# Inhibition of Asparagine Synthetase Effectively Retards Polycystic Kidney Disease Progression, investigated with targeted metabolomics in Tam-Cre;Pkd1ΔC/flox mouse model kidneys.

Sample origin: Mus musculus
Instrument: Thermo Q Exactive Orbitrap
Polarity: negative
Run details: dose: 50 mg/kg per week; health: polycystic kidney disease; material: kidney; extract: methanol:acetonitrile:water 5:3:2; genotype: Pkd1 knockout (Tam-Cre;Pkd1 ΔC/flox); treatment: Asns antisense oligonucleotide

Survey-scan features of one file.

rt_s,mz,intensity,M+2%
171,806.498,5.6e4,-
171,277.184,5.2e4,-
171,328.232,1.1e5,-
171,827.563,8.2e4,-
171,201.113,7.8e4,-
171,843.595,7.2e4,-
172,740.524,3.8e5,-
172,609.528,3.2e5,-
172,403.325,3.1e5,-
172,715.610,2.6e5,-
172,337.205,1.5e5,-
172,168.989,7.9e4,-
172,297.120,6.6e4,-
172,345.155,5.9e4,-
172,771.518,5.4e5,-
172,635.544,3.0e5,-
172,547.422,1.1e5,-
172,714.508,9.7e4,-
172,127.001,8.1e4,-
172,792.529,7.8e4,-
172,715.492,6.4e4,-
172,804.575,6.3e4,-
172,227.056,5.6e4,-
172,922.491,5.3e4,-
172,761.581,2.5e5,-
172,461.349,8.2e4,-
172,850.596,7.7e4,-
172,285.098,6.3e4,-
172,501.398,5.4e4,-
173,80.917,5.5e5,-
173,389.296,4.4e5,-
173,869.610,1.1e5,-
173,854.591,7.8e4,-
173,789.548,7.5e4,-
173,389.275,7.5e4,-
173,297.244,7.1e4,-
173,445.336,5.5e4,-
173,327.254,1.8e5,-
173,723.479,7.7e4,-
173,354.247,6.6e4,-
